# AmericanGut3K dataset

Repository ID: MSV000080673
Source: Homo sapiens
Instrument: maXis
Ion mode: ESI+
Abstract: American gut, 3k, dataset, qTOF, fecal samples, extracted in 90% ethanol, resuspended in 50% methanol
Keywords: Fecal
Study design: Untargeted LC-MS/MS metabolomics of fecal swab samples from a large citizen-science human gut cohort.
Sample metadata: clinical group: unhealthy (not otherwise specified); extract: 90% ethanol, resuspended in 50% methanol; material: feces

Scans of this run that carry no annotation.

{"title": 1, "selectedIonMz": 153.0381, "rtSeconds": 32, "mz": [153.038,110.033,136.014,84.010,143.013], "y": [1000,250,158,34,23]}

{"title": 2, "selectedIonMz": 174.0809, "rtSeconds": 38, "mz": [133.951,131.925,84.958,118.081,119.946,120.034,140.945], "y": [1000,902,585,561,537,463,463]}

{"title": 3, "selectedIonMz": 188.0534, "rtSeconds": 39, "mz": [188.056,163.937,182.947,142.993,144.000,177.019,119.947,141.957,153.954,159.962,84.953,114.970,102.966,128.948,145.927,160.009], "y": [1000,978,461,396,351,351,297,286,253,242,220,220,209,187,187,187]}

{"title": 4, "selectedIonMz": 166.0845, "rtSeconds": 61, "mz": [120.078,166.084,143.995,125.988,162.006,84.956,103.057,118.939,119.067,107.019,84.871,121.976,149.061], "y": [1000,258,148,80,79,62,56,49,48,44,41,33,33]}

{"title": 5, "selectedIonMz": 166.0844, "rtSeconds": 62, "mz": [120.078,166.084,84.956,125.984,121.079,143.994,124.088,162.005,108.981,126.947,152.958,149.056,118.939,148.930], "y": [1000,269,138,80,61,54,45,45,41,35,27,25,24,16]}

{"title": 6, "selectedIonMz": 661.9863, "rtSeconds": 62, "mz": [659.980,622.054,470.032,659.922,558.183,374.019,421.767,346.821,424.062,581.764,311.941,390.927,535.051,540.012,604.809,254.922,522.815,288.930,499.749,304.897,595.024,659.760,618.047,555.202,287.947,442.900,661.988], "y": [1000,146,126,126,109,95,95,92,88,88,82,82,78,78,78,75,75,71,71,65,65,65,61,58,54,54,54]}

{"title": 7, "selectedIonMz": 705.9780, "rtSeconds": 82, "mz": [644.003,602.035,478.728,645.016,564.001,543.504,489.125,84.078,85.084,483.990,614.003,394.873,646.027,685.972,288.933,603.052,644.762,644.967,228.917,332.934,602.728,603.607,595.443,84.959,531.126,534.950,643.952,702.000], "y": [1000,243,145,138,118,115,109,99,92,92,92,89,86,86,79,79,79,79,76,76,76,72,66,62,62,62,62,62]}

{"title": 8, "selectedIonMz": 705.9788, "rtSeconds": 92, "mz": [644.008,645.013,602.026,328.813,250.931,470.796,518.030,549.440,613.173,685.978,218.072,294.977,351.966,498.878,268.978,597.960,388.015,84.960,458.894,601.869,424.699,646.002,689.975,690.660,455.788,643.673,483.103,487.993], "y": [1000,205,127,100,94,91,88,85,82,79,76,73,73,73,69,69,66,63,63,63,60,60,60,60,57,57,54,54]}

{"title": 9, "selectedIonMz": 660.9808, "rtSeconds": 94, "mz": [582.001,602.547,248.001,416.945,125.028,455.952,341.978,581.887,349.849,528.908,300.776,532.720,568.791,395.959], "y": [1000,865,757,730,703,649,621,594,568,568,486,486,459,432]}

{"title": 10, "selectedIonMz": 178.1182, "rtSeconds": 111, "mz": [178.121,119.048,142.928,91.053,98.974,126.992,113.058,132.002], "y": [1000,411,65,63,55,55,50,43]}

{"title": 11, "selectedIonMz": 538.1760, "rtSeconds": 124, "mz": [538.169,536.181,235.037,169.986,381.901,267.992,360.090,320.069,529.427,212.012,259.014,280.046,299.098,387.003,200.989,361.083,168.967,278.044,307.026,418.064,536.249,223.050,298.019,211.027,231.975,458.127,109.065,138.054], "y": [1000,127,116,110,107,95,95,92,92,84,84,84,84,78,75,75,72,72,72,72,72,69,69,66,66,66,64,64]}

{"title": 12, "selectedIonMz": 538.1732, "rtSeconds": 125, "mz": [538.172,536.172,366.114,314.059,235.015,279.076,341.058,414.401,169.010,131.945,318.031,357.049,182.010,361.088,223.993,278.053,299.049,517.197,195.971,239.051,254.055,284.043,296.053,305.089,234.002,362.061,289.007,348.072], "y": [1000,101,80,76,72,72,66,61,53,47,47,45,44,44,42,42,42,42,41,41,41,41,41,39,37,37,36,36]}

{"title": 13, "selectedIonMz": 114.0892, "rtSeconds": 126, "mz": [114.090,90.945,100.940,96.082], "y": [1000,157,59,39]}

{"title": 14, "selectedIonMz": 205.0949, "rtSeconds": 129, "mz": [188.070,146.059,189.071,118.061,143.068,130.067,120.023,160.076,142.061,144.080,115.053,147.060,195.097,117.056,132.082,187.084,177.109,75.043], "y": [1000,226,221,198,76,57,53,51,47,47,45,45,45,40,38,38,36,32]}

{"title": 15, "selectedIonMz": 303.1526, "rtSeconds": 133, "mz": [113.059,173.092,114.057,196.092,118.089,285.139,280.111,280.912,301.142,287.153,155.987,138.124,239.151,263.892,142.117,284.945,102.091,155.956,223.090,268.861,187.056], "y": [1000,390,147,126,110,104,94,91,83,78,70,67,67,59,56,53,51,51,48,45,43]}

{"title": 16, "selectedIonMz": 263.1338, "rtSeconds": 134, "mz": [261.129,263.133,199.120,93.035,123.037,244.120,149.022,261.035,173.128,253.851,119.084,220.920,91.072,180.883], "y": [1000,210,19,18,16,15,15,15,14,13,13,13,12,11]}

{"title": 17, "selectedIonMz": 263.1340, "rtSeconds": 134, "mz": [261.129,263.135,257.077], "y": [1000,256,11]}

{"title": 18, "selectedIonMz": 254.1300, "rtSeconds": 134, "mz": [239.147,133.084,89.058,103.037,207.120,121.082,131.067,177.107,87.043,235.120,147.063,119.069,134.086,195.121,254.128,151.092,163.094,107.063,221.133,88.045,241.962,90.060,178.114,77.055,108.070,180.065,235.047,244.959], "y": [1000,570,448,369,224,153,121,90,89,82,70,56,55,50,46,34,27,21,17,16,16,15,15,13,13,13,13,13]}

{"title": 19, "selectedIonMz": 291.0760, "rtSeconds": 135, "mz": [289.088,247.082,159.033,231.080,232.091,221.067,214.929,230.929,124.990,133.015,161.069,132.972,181.026,265.097,249.036,227.197,133.092,145.016,233.077,248.917,243.082,178.119,217.050,246.126,256.047,149.020,203.891,267.032], "y": [1000,114,91,91,89,75,68,66,62,60,60,58,54,52,50,48,46,46,46,46,44,42,42,42,42,41,39,39]}

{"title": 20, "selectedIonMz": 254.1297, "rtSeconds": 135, "mz": [239.146,133.084,103.037,89.058,207.121,121.084,131.069,147.062,87.041,177.110,235.118,134.088,103.075,151.096,104.040,119.071,163.092,208.125,122.089,107.068,234.954,175.087,195.119,209.091,164.094,236.118,254.129,149.829], "y": [1000,662,653,636,354,245,196,134,110,94,62,58,51,45,38,33,28,26,26,22,21,19,19,17,16,14,13,12]}

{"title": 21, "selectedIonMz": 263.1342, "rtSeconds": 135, "mz": [261.130,263.131,148.054,216.167,176.925,225.270,196.911,193.058,177.045,194.192,203.051,97.064,239.151,133.016], "y": [1000,250,22,20,18,17,16,15,14,14,14,12,12,11]}

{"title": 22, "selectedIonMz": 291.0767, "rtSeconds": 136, "mz": [289.086,178.000,265.099,80.048,233.082,221.086,250.048,144.959,173.081,202.106,181.040,121.099,249.041,269.792,192.006,275.108,206.110,201.074,215.099,86.095,159.029,174.999,188.986,173.108,233.056,246.142], "y": [1000,49,37,36,35,33,30,28,27,27,26,25,24,23,22,22,21,20,20,18,18,18,17,16,16,16]}

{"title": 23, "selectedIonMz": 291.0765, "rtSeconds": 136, "mz": [289.088,291.076,177.039,247.085,221.068,248.025,265.091,231.085,232.133,203.052,235.009,245.105,83.083,207.050,268.104,232.085,201.123,221.015,155.078,222.018,242.102,233.083,234.809,234.168,174.089,233.280,258.026,261.035], "y": [1000,346,52,39,36,31,27,26,24,23,22,20,19,17,17,16,16,16,15,15,15,14,14,14,13,13,13,13]}

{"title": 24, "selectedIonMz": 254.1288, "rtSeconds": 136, "mz": [103.037,239.147,89.058,133.083,207.120,121.083,131.067,235.119,147.062,177.108,104.039,103.071,87.043,121.054,119.066,236.117,151.093,163.103,227.175,208.125,135.100,134.087,191.088,107.069,231.929,132.074,217.090,177.051], "y": [1000,881,867,823,476,304,215,172,167,119,110,98,87,63,58,55,52,48,48,47,42,38,34,33,33,30,30,29]}

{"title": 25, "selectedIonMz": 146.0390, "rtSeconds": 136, "mz": [146.041,133.036,134.040,113.033,111.018,121.018,126.042,123.038,114.970,125.022,118.940], "y": [1000,226,190,173,150,150,142,137,106,97,80]}

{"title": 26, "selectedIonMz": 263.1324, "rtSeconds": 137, "mz": [261.129,263.133,87.039,143.069,215.977,242.075,86.098,204.004,204.870,131.083,244.933,191.085,217.088], "y": [1000,278,91,43,43,37,33,33,33,27,27,26,26]}

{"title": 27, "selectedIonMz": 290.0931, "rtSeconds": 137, "mz": [290.094,231.082,155.930,265.023,232.082,273.141,130.088,205.011,149.089,119.044,151.095,285.990,259.001,265.092,146.049,215.092,175.059], "y": [1000,373,317,310,254,225,204,204,197,176,169,169,162,155,148,134,127]}

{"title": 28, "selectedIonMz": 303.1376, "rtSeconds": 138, "mz": [303.139,301.118,137.057,246.072,184.104,206.923,241.915,122.077,244.096,251.104,139.916,185.085,260.892,96.052,231.084,257.036,262.057,287.035,243.062,274.134], "y": [1000,82,60,58,56,53,49,45,45,45,44,44,44,42,42,38,36,36,34,29]}

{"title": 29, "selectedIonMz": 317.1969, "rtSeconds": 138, "mz": [87.042,263.146,175.095,264.150,281.156,89.055,245.135,157.085,88.047,131.070,219.122,181.087,201.107,285.902,289.069,190.065,300.146,116.067,179.076,165.003,113.059,315.136,219.027,174.056,178.110,197.002,263.297,303.135], "y": [1000,841,651,112,94,85,82,74,70,62,52,46,44,42,42,39,39,38,38,36,35,35,34,32,32,32,27,27]}

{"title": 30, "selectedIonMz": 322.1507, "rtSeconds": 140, "mz": [303.140,322.152,304.142,305.149,240.908,287.095,249.824,277.084,192.062,179.018,312.758,318.060,238.948,286.157,320.140,114.054,293.688,235.058,115.072,132.040,187.062,242.065], "y": [1000,399,134,34,26,26,22,21,20,19,19,19,18,18,18,17,16,15,15,15,15,15]}

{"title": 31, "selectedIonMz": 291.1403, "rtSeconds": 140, "mz": [291.140,259.113,280.909,240.048,263.063,213.141,203.141,177.005,260.114,274.149,172.938,249.048], "y": [1000,430,81,76,73,71,68,58,58,55,52,52]}

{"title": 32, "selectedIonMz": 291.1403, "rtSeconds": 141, "mz": [291.138,259.117,280.918,195.120,209.122,211.025,230.131,249.030,229.066,220.898,228.096,102.053,256.131,273.055,180.988,256.994,261.082,278.035,186.113,185.130,216.098,181.040], "y": [1000,242,85,77,68,68,66,66,63,61,61,59,54,54,52,52,52,47,45,42,42,38]}

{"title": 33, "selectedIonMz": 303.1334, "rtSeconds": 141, "mz": [217.104,244.263,130.036,255.084,182.986,206.918,179.112,202.027,173.046,267.894,277.188,187.058,157.096,281.043,301.138,176.974,208.123,301.173,248.981,275.035,285.067,119.082,127.037,250.971], "y": [1000,807,579,562,509,509,491,474,439,439,439,421,403,403,386,368,368,368,351,351,351,333,316,281]}

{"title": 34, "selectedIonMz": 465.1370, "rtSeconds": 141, "mz": [465.135,379.174,462.238,257.984,279.008,198.942,142.061,462.161,137.055,109.100,255.141,339.079,371.166,124.012,337.150,346.197,259.079,347.172,394.334,233.068,270.110,177.056,196.109,198.128,305.157,251.039,463.193,105.000], "y": [1000,139,139,127,124,108,105,90,87,81,81,81,74,71,68,68,65,65,65,62,62,59,59,59,59,56,56,53]}

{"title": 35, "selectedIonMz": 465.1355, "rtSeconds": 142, "mz": [465.135,218.127,287.123,205.130,421.204,237.069,151.109,145.022,462.531,134.008,139.951,111.040,151.032,338.970,360.057,283.184,347.170,463.072,223.099,370.180,359.170,328.158,432.242,463.143,174.917,211.044,305.142,399.398], "y": [1000,76,74,68,68,66,64,60,58,52,52,50,50,50,50,48,48,48,46,46,44,42,42,42,40,40,40,40]}

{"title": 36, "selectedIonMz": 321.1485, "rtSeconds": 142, "mz": [319.135,321.148,303.143,275.108,276.115,193.070], "y": [1000,152,59,54,20,15]}

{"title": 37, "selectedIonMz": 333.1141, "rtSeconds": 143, "mz": [333.112,231.078,289.093,267.911,175.080,100.076,150.092,331.135,185.122,276.101,280.172,288.950,268.163,286.136,331.092,331.209,214.990,304.878,315.099,116.067,190.870,227.199,328.013,275.094], "y": [1000,125,76,72,64,60,60,53,47,47,45,45,43,43,43,43,40,40,40,34,34,34,34,32]}

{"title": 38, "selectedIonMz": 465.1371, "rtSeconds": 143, "mz": [465.136,221.067,225.006,239.085,205.191,353.215,443.019,83.046,310.904,322.070,404.005,265.102,287.146,288.891,462.112,117.076,205.053,221.132,230.064,331.177,455.207,463.135,277.037,280.162,296.094,385.131,291.942,318.143], "y": [1000,103,103,98,86,76,76,74,74,74,69,64,61,61,61,59,59,59,59,59,59,59,57,57,57,57,54,54]}

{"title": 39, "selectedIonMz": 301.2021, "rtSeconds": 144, "mz": [283.173,89.058,133.084,177.109,284.178,239.148,285.174,134.088,178.111,90.062,195.119,221.133], "y": [1000,325,242,130,115,38,25,25,18,16,16,16]}

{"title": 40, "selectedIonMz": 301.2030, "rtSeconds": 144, "mz": [283.173,89.058,133.084,284.177,177.110,239.147,285.178,134.087,195.120,221.136], "y": [1000,263,229,139,135,24,22,20,18,12]}

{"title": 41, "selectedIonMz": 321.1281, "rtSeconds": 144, "mz": [319.134,321.130,261.128,303.140,319.078], "y": [1000,178,101,12,11]}

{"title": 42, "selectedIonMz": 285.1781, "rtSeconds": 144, "mz": [89.058,133.084,283.173,177.110,134.086,90.061,285.182,178.116,196.125,239.152,240.148,91.065,107.068,195.123,88.047,135.087,151.094,177.985,207.972,88.891,221.129,133.054,197.118,146.045,164.049], "y": [1000,689,330,323,188,108,91,87,82,58,37,30,29,25,22,18,17,17,15,14,14,13,12,11,11]}

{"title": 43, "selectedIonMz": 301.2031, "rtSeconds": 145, "mz": [283.173,133.084,89.058,284.176,177.110,195.120,134.087,285.179,239.147,221.138,178.112], "y": [1000,258,218,129,113,21,19,19,17,17,14]}

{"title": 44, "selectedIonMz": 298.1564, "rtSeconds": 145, "mz": [283.173,89.058,133.084,103.037,177.110,251.147,131.068,87.042,175.093,147.063,163.093,195.119,279.141,107.066,104.043,239.149,132.074,235.116,191.088,134.087,165.108,252.150,269.156,221.137,90.061,119.066,207.122,253.127], "y": [1000,527,448,322,196,133,88,72,64,62,55,54,34,26,26,24,20,20,19,19,16,15,14,13,13,13,13,12]}

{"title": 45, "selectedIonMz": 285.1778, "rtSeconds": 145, "mz": [89.057,133.084,283.171,134.088,177.110,90.061,178.113,195.122,285.176,107.070,239.145,273.059,196.122,135.090,91.062,136.094,134.988,249.146,121.095,87.040,207.063,274.923,224.119,265.166,152.099,282.964,116.068,170.076], "y": [1000,634,352,242,141,128,86,72,66,56,49,32,31,28,23,23,22,20,19,17,16,16,15,14,13,13,13,13]}

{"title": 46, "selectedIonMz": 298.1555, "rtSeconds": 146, "mz": [283.173,89.058,103.037,133.083,177.110,131.068,251.145,87.043,175.093,163.095,147.062,195.119,103.073,239.145,191.092,235.115,207.118,77.058,104.040,121.083,298.154,119.067,178.116,279.145,210.012,165.111,240.144,90.061], "y": [1000,761,640,464,282,170,153,141,120,108,98,78,70,69,63,55,50,43,42,40,38,34,24,24,20,20,20,17]}

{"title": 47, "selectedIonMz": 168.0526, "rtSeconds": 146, "mz": [168.051,139.051,126.041,148.054,146.040,84.958,125.975,149.019,137.034,163.136,120.022,131.003,107.043,145.015,143.999,151.012,135.046,146.125,100.987,112.026], "y": [1000,231,93,86,45,44,37,34,33,33,31,31,30,28,27,27,22,22,20,20]}

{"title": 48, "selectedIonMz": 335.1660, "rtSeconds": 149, "mz": [335.167,333.118,303.139,271.053,107.078,243.032,297.059,219.065,193.026,301.130,277.084,207.978,332.158,217.041,143.970,162.967,224.094,247.143,272.042,119.045,217.107,232.022,305.153,275.106,183.031,219.036,255.062,300.160], "y": [1000,323,306,33,30,30,30,28,27,27,26,25,25,24,23,23,23,23,23,22,22,22,22,21,20,20,20,20]}

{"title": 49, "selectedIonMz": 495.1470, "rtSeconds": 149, "mz": [495.148,281.112,375.210,479.174,191.094,311.142,355.214,116.073,362.095,454.051,327.136,396.104,79.053,415.006,87.043,239.080,287.147,328.130,331.171,376.212,385.158,404.090,169.195,332.165,493.273,236.050,292.051,356.207], "y": [1000,150,102,99,91,91,89,86,86,83,78,78,75,70,67,64,64,64,64,64,64,64,62,59,59,56,56,56]}

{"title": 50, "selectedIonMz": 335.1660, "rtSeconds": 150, "mz": [335.165,303.141,333.113,304.141,237.160,202.086,233.068,297.123,212.094,333.196,230.077,140.115,188.062,320.080,309.094,316.129,256.978,239.125,256.056,166.976,207.974,290.103,331.132,238.107], "y": [1000,302,198,103,60,49,46,46,43,37,34,31,31,31,28,28,27,26,26,24,24,24,24,22]}

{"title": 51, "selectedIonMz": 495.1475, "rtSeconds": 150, "mz": [495.148,375.195,493.163,365.015,246.147,479.244,132.088,237.060,476.951,349.073,493.253,169.022,231.110,434.855,107.052,345.066,199.032,264.082,332.244,410.954,415.153,377.198,423.854,343.968,479.148,255.118,386.225,439.054], "y": [1000,107,63,45,44,43,40,40,40,37,36,35,34,34,31,31,30,30,30,30,30,28,28,27,27,26,26,26]}
